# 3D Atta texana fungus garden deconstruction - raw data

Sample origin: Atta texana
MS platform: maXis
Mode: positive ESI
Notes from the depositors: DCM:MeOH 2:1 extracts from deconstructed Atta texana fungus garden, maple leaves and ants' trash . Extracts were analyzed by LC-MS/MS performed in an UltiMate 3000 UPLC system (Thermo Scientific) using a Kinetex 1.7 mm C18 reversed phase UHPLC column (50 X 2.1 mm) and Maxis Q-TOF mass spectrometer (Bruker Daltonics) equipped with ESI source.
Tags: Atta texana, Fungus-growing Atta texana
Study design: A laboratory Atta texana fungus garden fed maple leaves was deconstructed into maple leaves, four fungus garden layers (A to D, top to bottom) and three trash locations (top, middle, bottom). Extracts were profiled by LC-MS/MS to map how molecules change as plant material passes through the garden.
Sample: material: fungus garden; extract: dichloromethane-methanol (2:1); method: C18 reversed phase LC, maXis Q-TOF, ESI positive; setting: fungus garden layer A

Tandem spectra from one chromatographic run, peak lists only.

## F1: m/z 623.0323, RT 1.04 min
very strong (60-100%)	540.0066 623.0314
strong (25-60%)	477.9893 558.0151
medium (5-25%)	289.9443 331.9551 351.9588 353.9560 393.9708 413.9766 415.9736 455.9877 457.9842 475.9942 541.0089
weak (0-5%)	269.9374 287.9471 290.9291 349.9629 373.9643 478.9912 559.0217

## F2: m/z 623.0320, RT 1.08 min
very strong (60-100%)	540.0057 623.0314
strong (25-60%)	477.9889 558.0168
medium (5-25%)	289.9432 331.9532 351.9602 393.9706 413.9768 415.9724 455.9870 457.9832 475.9927 478.9873 541.0082
weak (0-5%)	287.9469 329.9557 353.9543 559.0179

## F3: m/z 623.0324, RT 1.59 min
very strong (60-100%)	540.0057 623.0316
strong (25-60%)	477.9886 558.0164
medium (5-25%)	289.9428 331.9531 351.9598 393.9707 413.9763 415.9722 455.9869 457.9832 475.9927 541.0091
weak (0-5%)	269.9380 287.9464 311.9478 353.9557 373.9644 395.9674 478.9855 559.0182

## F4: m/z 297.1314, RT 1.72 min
very strong (60-100%)	136.0750
strong (25-60%)	297.1308
medium (5-25%)	97.0275 107.0867 119.0471 123.0765 137.0835 157.1320 159.1131 161.0964 175.1172 179.0726 180.0638 181.0816 193.0838 203.1053 205.0796 205.1198 251.0583 263.1263 279.1147 295.1186

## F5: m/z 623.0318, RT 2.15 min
very strong (60-100%)	540.0054 623.0312
strong (25-60%)	477.9889 558.0163
medium (5-25%)	289.9432 329.9566 331.9541 351.9591 393.9699 413.9760 415.9718 455.9865 457.9810 475.9924 541.0085
weak (0-5%)	269.9358 290.9278 291.9390 353.9562 395.9673 478.9886 559.0150

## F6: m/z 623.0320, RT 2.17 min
very strong (60-100%)	540.0060 623.0319
strong (25-60%)	477.9891 558.0176
medium (5-25%)	289.9441 331.9540 351.9607 393.9713 413.9776 415.9721 455.9861 457.9834 475.9944 541.0079
weak (0-5%)	245.9360 269.9375 353.9550 478.9873 559.0200

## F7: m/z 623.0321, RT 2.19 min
very strong (60-100%)	540.0068 623.0327
strong (25-60%)	477.9903 558.0171
medium (5-25%)	289.9446 291.9402 331.9536 351.9596 393.9703 413.9768 415.9737 455.9876 475.9943 541.0090
weak (0-5%)	269.9362 329.9560 353.9553 373.9654 395.9675 457.9847 478.9919 559.0194

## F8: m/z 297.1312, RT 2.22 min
very strong (60-100%)	297.1320
medium (5-25%)	95.0245 107.0888 116.0614 131.0861 135.0800 136.0830 149.0589 149.0955 157.1018 161.0930 163.0796 165.0885 173.0941 178.0868 189.1243 221.0805 237.1127 253.0241 279.1201 281.1367 295.1184

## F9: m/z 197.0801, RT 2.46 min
very strong (60-100%)	151.0754
strong (25-60%)	109.0642 123.0787 140.0474
medium (5-25%)	95.0491 97.0661 105.0701 106.0725 107.0859 109.1006 119.0846 121.0671 124.0850 125.0230 128.0628 133.0637 135.0065 137.0621 141.0540 153.0902 167.0619 179.0699

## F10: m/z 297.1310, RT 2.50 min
very strong (60-100%)	297.1311
strong (25-60%)	110.0718 295.1174
medium (5-25%)	107.0842 120.0801 123.0806 133.0996 135.0787 137.0969 145.1039 149.0980 151.0382 151.0798 152.0400 157.0609 162.1005 163.0747 175.1113 177.0902 189.0959 279.1186 281.1373

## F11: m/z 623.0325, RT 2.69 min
very strong (60-100%)	540.0055 623.0319
strong (25-60%)	477.9891 558.0161
medium (5-25%)	331.9534 351.9597 353.9536 393.9710 413.9761 415.9724 455.9876 457.9836 475.9945 478.9879 541.0093
weak (0-5%)	269.9359 287.9454 289.9429 291.9374 329.9578 333.9505 373.9641

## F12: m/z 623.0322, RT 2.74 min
very strong (60-100%)	540.0060 623.0310
strong (25-60%)	477.9893 558.0150
medium (5-25%)	289.9422 331.9536 351.9593 393.9710 413.9756 415.9725 455.9872 457.9845 475.9926 541.0090
weak (0-5%)	125.9908 287.9484 290.9278 291.9408 333.9513 353.9548 395.9648 478.9880

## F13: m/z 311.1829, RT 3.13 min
very strong (60-100%)	311.1811
medium (5-25%)	105.0686 109.0639 123.0790 125.0593 131.0888 135.0775 145.1006 147.0778 147.1151 149.0953 157.1020 159.1180 163.0804 163.1130 173.1299 177.0936 189.0931 207.1362 293.1320 309.1325 309.1629

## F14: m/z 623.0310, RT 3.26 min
very strong (60-100%)	540.0042 623.0303
strong (25-60%)	477.9884 558.0156
medium (5-25%)	289.9433 290.0653 331.9524 351.9574 393.9681 413.9739 415.9699 455.9861 457.9807 475.9914 541.0071
weak (0-5%)	269.9355 287.9450 290.9262 329.9566 353.9537 373.9617 478.9804

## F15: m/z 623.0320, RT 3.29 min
very strong (60-100%)	540.0053 623.0308
strong (25-60%)	477.9878 558.0152
medium (5-25%)	287.9478 289.9427 331.9535 351.9597 393.9699 413.9776 415.9710 455.9865 457.9839 475.9921 541.0064 559.0161
weak (0-5%)	290.9263 291.9393 329.9606 373.9622 395.9634 478.9881

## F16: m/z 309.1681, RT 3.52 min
very strong (60-100%)	309.1655
strong (25-60%)	145.1009
medium (5-25%)	105.0716 119.0853 131.0883 133.1031 135.0806 135.1162 147.0790 147.1168 159.1167 161.1315 163.1093 165.0871 175.1124 187.1107 189.0971 215.1454 247.1315 265.1404 292.2302 307.1498

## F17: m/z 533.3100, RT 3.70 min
very strong (60-100%)	533.3086
strong (25-60%)	149.0958
medium (5-25%)	120.0813 123.1158 135.0830 145.1027 147.0790 153.0909 159.1170 173.1309 189.1280 201.0878 207.1343 209.1289 213.1233 215.1417 217.1205 219.1375 223.1449 231.1351 261.1507 515.2899

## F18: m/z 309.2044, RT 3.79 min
very strong (60-100%)	309.2029
medium (5-25%)	95.0857 105.0688 107.0873 109.1006 119.0844 121.0656 121.1008 133.0984 137.0588 145.0642 145.1019 147.0810 159.1167 161.0943 163.1478 173.0937 175.1122 185.1308 197.1350 213.1269 291.1954

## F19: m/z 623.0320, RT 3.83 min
very strong (60-100%)	540.0060 623.0315
strong (25-60%)	477.9889 558.0164
medium (5-25%)	289.9436 331.9532 351.9598 353.9547 393.9706 413.9769 415.9728 455.9872 457.9850 475.9932 541.0080
weak (0-5%)	125.9915 287.9477 291.9399 329.9583 373.9670 478.9903 559.0181

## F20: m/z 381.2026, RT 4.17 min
very strong (60-100%)	222.1123
medium (5-25%)	166.0495 180.0653 204.1020 223.1141
weak (0-5%)	379.2041

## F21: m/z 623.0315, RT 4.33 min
very strong (60-100%)	540.0051 623.0319
strong (25-60%)	477.9890 558.0164
medium (5-25%)	287.9481 289.9430 329.9579 331.9523 351.9593 353.9540 393.9690 413.9761 415.9710 455.9868 457.9845 475.9933 541.0096
weak (0-5%)	269.9367 309.9527 373.9641 478.9881 559.0199

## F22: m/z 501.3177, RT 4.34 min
very strong (60-100%)	501.3162
strong (25-60%)	173.1316 261.1465 483.3056
medium (5-25%)	119.0847 121.1013 133.1008 135.1170 159.1181 161.0954 173.0972 185.1298 187.1477 189.1260 191.1410 203.1420 215.1417 219.1362 221.1522 229.1232 437.3020 465.2984

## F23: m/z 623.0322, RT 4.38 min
very strong (60-100%)	540.0052 623.0313
strong (25-60%)	477.9883 558.0164
medium (5-25%)	289.9433 331.9539 351.9583 393.9697 413.9762 415.9719 455.9860 475.9933 478.9847 541.0076
weak (0-5%)	311.9484 353.9551 373.9642 395.9646 457.9799 559.0220 621.3549

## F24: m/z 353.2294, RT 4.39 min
very strong (60-100%)	353.2317
medium (5-25%)	105.0734 119.0880 121.1007 123.0789 131.0842 137.0986 137.1348 145.1025 149.0963 165.0894 171.1202 173.1322 187.1145 191.1089 213.0630 219.1405 229.0607 256.0757 257.0623 351.1728 351.2162

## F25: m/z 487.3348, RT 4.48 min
very strong (60-100%)	487.3383
strong (25-60%)	95.0859 107.0856 119.0839 121.1016 133.1011 145.1028 159.1163 161.0945 161.1332 173.0945 173.1318 175.1490 180.0640 187.1457 203.1416 205.1581 221.1525 227.1417 229.1574 451.3185 469.3272

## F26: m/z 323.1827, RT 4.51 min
very strong (60-100%)	323.1821
medium (5-25%)	95.0869 107.0761 109.0675 121.1028 123.1195 131.0867 133.0653 153.0892 159.1140 161.0937 161.1319 166.1234 173.1307 185.1344 197.1317 201.1635 205.1241 213.1333 264.2618 281.0573 289.1838

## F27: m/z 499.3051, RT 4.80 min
very strong (60-100%)	121.1006 187.1472 190.0514 443.2758 453.3001 481.2940 499.2987
strong (25-60%)	109.1043 131.0846 133.1021 135.0802 135.1176 147.1156 159.1183 173.1320 185.1307 189.1268 189.1651 203.1064 219.0996 233.1539 255.1372

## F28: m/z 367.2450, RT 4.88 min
very strong (60-100%)	367.2452
medium (5-25%)	107.0884 108.0867 109.1013 121.0633 121.1033 137.1003 147.1187 161.1269 163.1153 173.0901 185.1347 187.1438 193.1198 195.0999 199.1076 207.0983 210.0864 221.1325 252.1537 365.2338 365.2708

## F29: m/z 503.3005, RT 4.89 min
very strong (60-100%)	107.0855 109.1003 119.0862 159.1168 161.1314 185.1330 189.1626 203.1081 217.1219 439.2807 501.3237 503.2958
strong (25-60%)	121.1020 163.1468 173.1310 187.1486 189.0907 190.0500 225.1615 235.1700 483.3136 485.3219

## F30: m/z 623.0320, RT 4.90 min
very strong (60-100%)	540.0053 623.0299
strong (25-60%)	477.9894 558.0154
medium (5-25%)	269.9370 289.9432 291.9400 331.9532 351.9608 353.9544 393.9701 413.9764 415.9726 455.9877 457.9827 475.9927 478.9856 541.0087
weak (0-5%)	287.9483 290.9281 395.9651 559.0195

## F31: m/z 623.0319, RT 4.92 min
very strong (60-100%)	540.0048 623.0311
strong (25-60%)	477.9890 558.0161
medium (5-25%)	289.9439 331.9540 351.9584 353.9557 393.9702 395.9665 413.9772 415.9716 455.9865 457.9844 475.9924 478.9846 541.0092
weak (0-5%)	269.9362 290.9279 291.9406 373.9644 559.0192

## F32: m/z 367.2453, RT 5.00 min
very strong (60-100%)	367.2461
medium (5-25%)	107.0881 109.0992 125.0942 133.1010 135.0825 135.1140 136.0753 137.0941 151.1128 162.1012 163.1509 197.1327 225.1659 249.1806 257.2267 264.1820 307.1697 307.2385 351.2570 365.2281 365.2683

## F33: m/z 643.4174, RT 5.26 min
very strong (60-100%)	333.2021
strong (25-60%)	335.2181
medium (5-25%)	331.1868 334.2067 641.2596
weak (0-5%)	95.0523 151.0746 336.2189 337.2363

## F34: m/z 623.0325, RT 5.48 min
very strong (60-100%)	540.0070 623.0327
strong (25-60%)	477.9901 558.0167
medium (5-25%)	331.9545 351.9619 393.9720 413.9783 415.9721 455.9886 457.9831 475.9958 478.9927 541.0115
weak (0-5%)	287.9471 289.9437 291.9424 353.9577 395.9663 562.2654

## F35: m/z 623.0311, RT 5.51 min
very strong (60-100%)	540.0050 623.0315
strong (25-60%)	477.9889 558.0165
medium (5-25%)	289.9438 318.3012 331.9540 351.9595 393.9703 413.9759 415.9717 455.9848 457.9836 475.9920 541.0111
weak (0-5%)	125.9909 269.9373 287.9472 329.9580 353.9542 395.9672 559.0208

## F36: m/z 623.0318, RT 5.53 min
very strong (60-100%)	540.0060 623.0317
strong (25-60%)	477.9894 558.0164
medium (5-25%)	289.9420 318.3001 331.9534 351.9590 393.9686 413.9761 415.9707 455.9881 457.9842 475.9928 541.0101
weak (0-5%)	287.9458 291.9390 329.9575 353.9550 395.9652 559.0167

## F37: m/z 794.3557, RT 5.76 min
very strong (60-100%)	794.3553
strong (25-60%)	734.3356
medium (5-25%)	292.2043 293.2090 317.2061 331.1848 352.2240 407.3353 497.3221 499.2961 554.2688 614.2888 674.3136 675.3239 735.3414
weak (0-5%)	137.0943 181.1061 199.1510 313.2718 365.2454 499.3311 736.3478

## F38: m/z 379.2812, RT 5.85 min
very strong (60-100%)	379.2825
medium (5-25%)	131.0822 143.0851 145.1012 149.0960 151.1111 157.0961 169.1028 319.1865 377.2266 377.2722
weak (0-5%)	95.0866 105.0727 122.0961 137.1315 163.0781 173.1350 189.1608 197.1364 209.1311 211.1380 223.1439

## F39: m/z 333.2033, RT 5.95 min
very strong (60-100%)	333.2042
medium (5-25%)	105.0677 109.1004 111.0805 119.0854 120.0811 137.0945 145.1012 155.0815 157.1016 159.0789 161.1344 162.0885 172.1320 180.1008 181.1039 187.0717 187.1489 216.1129 225.1567 244.2126 279.2801

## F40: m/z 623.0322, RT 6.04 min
very strong (60-100%)	540.0072 623.0333
strong (25-60%)	477.9900 558.0157
medium (5-25%)	289.9426 331.9542 333.9499 351.9598 393.9702 395.9661 413.9762 415.9722 455.9864 457.9823 475.9933 478.9864 541.0092 547.2327 607.2562
weak (0-5%)	287.9471 373.9640 575.2265

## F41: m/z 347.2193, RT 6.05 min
very strong (60-100%)	310.3087
strong (25-60%)	280.2990 292.3000 298.3086 311.3126 328.3198
medium (5-25%)	268.3002 281.2997 282.3142 284.2978 299.3096 329.3196 347.2208
weak (0-5%)	95.0873 105.0691 121.1013 145.1023 195.1431 226.2494 266.2866 285.2929 293.2943

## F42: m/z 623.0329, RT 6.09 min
very strong (60-100%)	540.0052 623.0309
strong (25-60%)	477.9887 558.0154
medium (5-25%)	289.9430 331.9548 351.9587 353.9554 373.9633 393.9698 413.9764 415.9714 455.9865 457.9830 475.9942 541.0103
weak (0-5%)	287.9472 290.9272 329.9577 478.9859 559.0193 621.4162

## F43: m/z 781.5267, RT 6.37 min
very strong (60-100%)	781.5283
weak (0-5%)	133.0865 184.0732 185.0789 233.1519 267.1927 317.2070 497.2817 779.4704

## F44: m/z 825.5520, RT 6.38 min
very strong (60-100%)	825.5540
medium (5-25%)	313.2732 483.3675
weak (0-5%)	119.0891 125.0944 153.0962 177.1127 184.0737 189.1229 227.1300 228.1294 239.2293 245.1370 246.1399 253.1549 314.2780 349.2328 484.3692 497.2869 498.2809 514.3170 822.5297

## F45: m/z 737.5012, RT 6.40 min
very strong (60-100%)	737.5006
weak (0-5%)	133.0875 184.0741

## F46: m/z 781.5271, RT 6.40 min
very strong (60-100%)	781.5261
medium (5-25%)	184.0715
weak (0-5%)	95.0839 123.1158 133.0860 153.0892 177.1115 187.1471 239.2346 245.1504 319.2257 321.2370 483.3105 592.3668 778.4507 779.3867 779.4644

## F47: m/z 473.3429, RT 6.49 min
very strong (60-100%)	473.3446
strong (25-60%)	189.0910
medium (5-25%)	95.0861 107.0829 109.0646 109.1021 133.0996 135.0794 135.1164 147.1156 151.1133 159.1185 171.1152 175.1481 189.1655 201.1645 207.1360 213.1637 217.1605 413.3048 427.3243 455.3143

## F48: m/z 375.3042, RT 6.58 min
very strong (60-100%)	235.1469 249.1628 250.1697 375.3001
strong (25-60%)	195.1158 209.1302 223.1463 234.1393 251.1759
medium (5-25%)	157.0992 179.0867 181.0999 193.0995 197.1284 208.1227 210.1365 211.1466 221.1305 222.1390 224.1491 236.1528 252.1799

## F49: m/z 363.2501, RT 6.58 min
very strong (60-100%)	363.2492
medium (5-25%)	105.0688 109.0997 133.0994 149.1270 157.0648 181.0989 187.1135 187.2265 209.1142 215.1758 223.1361 234.1849 248.1375 269.2205 275.1024 321.2086 326.3734 332.2846 344.2321 361.2627 361.3307

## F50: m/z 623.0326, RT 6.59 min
very strong (60-100%)	540.0067 623.0330
strong (25-60%)	477.9905 558.0172
medium (5-25%)	287.9457 331.9538 351.9629 353.9555 393.9720 413.9753 415.9723 455.9894 457.9839 475.9941 478.9856 541.0131
weak (0-5%)	269.9369 289.9456 290.9284 291.9376 329.9560 538.2203

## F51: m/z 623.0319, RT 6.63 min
very strong (60-100%)	540.0054 623.0318
strong (25-60%)	477.9888 558.0157
medium (5-25%)	191.1063 289.9434 290.9297 331.9527 351.9594 353.9547 393.9707 413.9778 415.9712 455.9881 457.9854 475.9944 541.0112
weak (0-5%)	287.9488 333.9500 395.9652 478.9927 559.0197

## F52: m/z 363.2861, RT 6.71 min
very strong (60-100%)	363.2839
medium (5-25%)	95.0837 105.0667 109.1025 129.0677 133.0992 143.0863 152.0737 158.1021 185.0975 199.1499 200.0551 201.1597 220.1209 229.1604 333.2869 361.2339
weak (0-5%)	117.0644 121.1009 171.1208 264.0500 325.2303

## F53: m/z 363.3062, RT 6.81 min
very strong (60-100%)	361.2369
strong (25-60%)	97.0705 107.0853 120.9770 123.1149 129.0750 131.0347 142.0732 145.1008 147.1186 163.0918 173.1323 177.1693 191.1058 197.1289 199.1512 229.0064 259.2444 273.0257 277.2500 329.0628 347.1458

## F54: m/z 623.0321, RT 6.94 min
very strong (60-100%)	540.0045 623.0314
strong (25-60%)	477.9890 558.0153
medium (5-25%)	287.9458 289.9419 291.9397 331.9536 351.9583 393.9692 413.9761 415.9725 455.9854 457.9822 475.9926 541.0099 547.2323 549.2476 607.2537
weak (0-5%)	353.9537 534.2218 559.0184

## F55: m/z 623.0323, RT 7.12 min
very strong (60-100%)	540.0055 623.0312
strong (25-60%)	477.9890 558.0165
medium (5-25%)	289.9429 291.9391 331.9527 351.9598 353.9573 373.9649 393.9705 413.9762 415.9719 455.9876 457.9822 475.9942 502.2027 541.0083 559.0208 589.2448 607.2540
weak (0-5%)	395.9648

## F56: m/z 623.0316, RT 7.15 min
very strong (60-100%)	540.0058 623.0314
strong (25-60%)	477.9902 558.0170
medium (5-25%)	289.9435 331.9538 351.9613 393.9695 413.9768 415.9724 455.9866 457.9845 475.9918 478.9910 541.0076 565.2429 593.2404
weak (0-5%)	269.9375 290.9299 331.2212 353.9548 547.2316

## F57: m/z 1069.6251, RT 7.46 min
very strong (60-100%)	609.2687
strong (25-60%)	607.2532 610.2748
medium (5-25%)	591.2583 608.2571 611.2763 623.2463
weak (0-5%)	592.2646 624.2518

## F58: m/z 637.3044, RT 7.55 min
very strong (60-100%)	552.2727
strong (25-60%)	337.0242 393.0859 553.2779 581.2438 635.2868
medium (5-25%)	394.0942 479.2464 493.2596 523.2329 525.1802 526.1883 537.2468 547.2376 551.2651 561.2514 575.2639 579.2626 580.2588 582.2468 607.2584 637.3030

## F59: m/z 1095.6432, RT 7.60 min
very strong (60-100%)	593.2745
strong (25-60%)	594.2773
medium (5-25%)	595.2800

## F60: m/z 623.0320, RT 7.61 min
very strong (60-100%)	540.0069 623.0309
strong (25-60%)	477.9899 558.0171
medium (5-25%)	289.9444 331.9542 351.9591 393.9703 413.9751 415.9734 455.9868 457.9803 475.9932 541.0088 545.2521 564.2357
weak (0-5%)	287.9483 353.9548 373.9667 462.2058 559.0198

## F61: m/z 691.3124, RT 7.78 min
very strong (60-100%)	691.3120
medium (5-25%)	593.2770 631.2924 632.2946
weak (0-5%)	315.2275 459.2162 460.2269 461.2331 503.2425 533.2535 534.2549 575.2662 592.2687 594.2809 595.2822 629.2759 629.4026 633.2939 659.2828 663.3079 689.2990 689.4404

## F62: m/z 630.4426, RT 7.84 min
very strong (60-100%)	175.1324 389.2495 447.2930 505.3358
strong (25-60%)	117.0914 233.1755 331.2094 563.3743 621.4211 630.4365
medium (5-25%)	115.0771 132.1013 157.1174 201.1649 275.2010 308.1508 313.1981 335.2124 390.2567 445.2726 448.2969 506.3422

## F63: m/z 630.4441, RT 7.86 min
very strong (60-100%)	233.1740 389.2527 447.2917 505.3302
strong (25-60%)	115.0739 175.1324 177.1663 191.1796 308.1473 313.1952 331.2043 333.2079 373.1895 448.2985 506.3404 563.3824 627.4364 628.4475
medium (5-25%)	109.1033 117.0900 354.2216 621.4195
